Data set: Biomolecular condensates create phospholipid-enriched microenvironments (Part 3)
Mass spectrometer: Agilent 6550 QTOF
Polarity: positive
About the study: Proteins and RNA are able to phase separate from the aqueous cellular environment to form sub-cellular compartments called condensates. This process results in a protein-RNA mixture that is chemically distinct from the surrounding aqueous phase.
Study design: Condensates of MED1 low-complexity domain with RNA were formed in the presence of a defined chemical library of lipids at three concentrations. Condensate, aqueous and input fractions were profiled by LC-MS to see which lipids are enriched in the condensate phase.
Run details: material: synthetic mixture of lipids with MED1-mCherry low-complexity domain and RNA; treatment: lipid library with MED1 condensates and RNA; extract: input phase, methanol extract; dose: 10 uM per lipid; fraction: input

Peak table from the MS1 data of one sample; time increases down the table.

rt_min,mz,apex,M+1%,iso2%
26.85,228.227,1.1e4,-,-
26.85,281.243,1.0e4,-,-
26.85,233.149,9.7e3,-,-
26.85,210.151,9.1e3,-,-
26.88,328.207,2.7e4,-,-
26.88,210.187,2.2e4,-,-
26.88,219.098,1.9e4,-,-
26.88,195.168,1.3e4,-,-
26.88,109.059,1.1e4,-,-
26.88,133.045,1.1e4,-,-
26.88,163.105,1.1e4,-,-
26.88,253.240,1.0e4,-,-
26.88,191.137,9.6e3,-,-
26.90,215.122,3.9e4,-,-
26.90,174.071,3.6e4,-,-
26.90,323.179,2.5e4,-,-
26.90,303.194,1.8e4,-,-
26.90,127.070,1.8e4,-,-
26.90,261.236,1.6e4,-,-
26.90,358.218,1.4e4,-,-
26.90,179.101,1.3e4,-,-
26.90,264.237,1.1e4,-,-
26.90,179.137,1.1e4,-,-
26.90,102.086,1.1e4,-,-
26.90,167.065,1.0e4,-,-
26.90,339.219,1.0e4,-,-
26.90,199.090,1.0e4,-,-
26.90,269.201,9.8e3,-,-
26.90,247.163,9.6e3,-,-
26.90,137.090,9.5e3,-,-
26.90,327.072,8.9e3,-,-
26.91,141.085,3.5e4,-,-
26.91,296.211,3.5e4,-,-
26.91,163.033,3.4e4,-,-
26.91,347.178,2.7e4,-,-
26.91,213.143,2.4e4,-,-
26.91,153.085,2.0e4,-,-
26.91,187.066,1.9e4,-,-
26.91,420.327,1.9e4,-,-
26.91,314.090,1.6e4,-,-
26.91,185.148,1.5e4,-,-
26.91,340.210,1.4e4,-,-
26.91,282.239,1.3e4,-,-
26.91,284.198,1.1e4,-,-
26.93,269.168,3.8e4,31,-
26.93,177.083,3.6e4,-,-
26.93,227.154,2.8e4,-,-
26.93,123.039,1.7e4,-,-
26.93,175.106,1.6e4,-,-
26.93,227.123,1.4e4,-,-
26.93,253.209,1.3e4,-,-
26.93,121.045,1.1e4,-,-
26.93,241.139,9.5e3,-,-
26.93,217.152,8.7e3,-,-
26.98,313.147,1.1e4,-,-
26.98,336.239,9.1e3,-,-
26.98,327.079,9.0e3,-,-
27.00,232.156,1.1e4,-,-
27.01,227.129,1.4e4,-,-
27.01,371.260,1.2e4,-,-
27.09,191.143,8.7e3,-,-
27.13,99.045,1.1e4,-,-
27.13,133.051,9.9e3,-,-
27.13,207.139,8.8e3,-,-
27.16,197.119,1.1e4,-,-
27.16,247.169,9.7e3,-,-
27.16,250.189,8.8e3,-,-
27.16,278.264,8.6e3,-,-
27.21,210.157,1.0e4,-,-
27.23,386.255,9.7e3,-,-
27.24,233.155,1.0e4,-,-
27.24,274.202,9.0e3,-,-
27.28,339.225,9.5e3,-,-
27.28,122.097,9.5e3,-,-
27.28,153.056,8.2e3,-,-
27.29,227.161,2.8e4,-,-
27.31,191.144,8.9e3,-,-
27.34,283.266,1.3e4,-,-
27.34,211.170,1.2e4,-,-
27.36,223.125,1.6e4,-,-
27.36,217.159,8.4e3,-,-
27.38,261.186,1.1e4,-,-
27.38,303.269,8.9e3,-,-
27.38,241.145,8.9e3,-,-
27.39,240.168,1.4e4,-,-
27.39,109.065,1.2e4,-,-
27.46,228.233,1.1e4,-,-
27.49,268.229,1.1e4,-,-
27.49,121.064,1.1e4,-,-
27.49,143.107,1.1e4,-,-
27.49,229.180,1.1e4,-,-
27.49,313.147,1.0e4,-,-
27.49,122.097,9.6e3,-,-
27.54,250.113,1.2e4,-,-
27.54,211.206,1.1e4,-,-
27.54,223.098,1.0e4,-,-
27.57,233.155,1.2e4,-,-
27.57,241.146,1.0e4,-,-
27.59,167.107,1.2e4,-,-
27.59,270.144,9.6e3,-,-
27.61,133.051,9.9e3,-,-
27.61,190.108,9.3e3,-,-
27.64,197.119,1.0e4,-,-
27.64,303.269,9.1e3,-,-
27.71,371.261,9.3e3,-,-
27.76,227.130,1.4e4,-,-
27.76,199.097,1.1e4,-,-
27.76,247.170,9.7e3,-,-
27.84,239.128,2.5e4,-,-
27.84,229.089,1.2e4,-,-
27.84,133.051,9.5e3,-,-
27.92,227.130,1.4e4,-,-
27.94,261.186,1.1e4,-,-
27.95,232.156,1.1e4,-,-
27.97,121.064,1.1e4,-,-
27.97,269.209,1.1e4,-,-
27.99,137.097,1.0e4,-,-
27.99,167.072,9.8e3,-,-
28.00,250.114,9.9e3,-,-
28.14,267.232,1.1e4,-,-
28.14,177.057,1.0e4,-,-
28.15,223.098,1.0e4,-,-
28.19,122.097,1.1e4,-,-
28.20,339.225,1.0e4,-,-
28.24,239.128,2.4e4,-,-
28.24,229.180,1.2e4,-,-
28.25,229.089,1.1e4,-,-
28.25,275.257,1.0e4,-,-
28.29,283.264,1.2e4,-,-
28.32,269.210,9.8e3,-,-
28.34,219.105,1.8e4,-,-
28.34,229.175,1.0e4,-,-
28.35,177.057,9.8e3,-,-
28.39,291.230,1.4e4,-,-
28.39,211.206,9.8e3,-,-
28.40,233.155,8.8e3,-,-
28.42,313.146,8.9e3,-,-
28.52,137.097,1.0e4,-,-
28.53,190.108,9.8e3,-,-
28.57,270.144,9.1e3,-,-
28.60,250.114,9.8e3,-,-
28.65,267.232,1.1e4,-,-
28.67,121.064,1.0e4,-,-
28.68,291.230,1.3e4,-,-
28.70,229.088,9.8e3,-,-
28.72,137.097,9.8e3,-,-
28.80,274.203,9.1e3,-,-
28.91,133.051,9.4e3,-,-
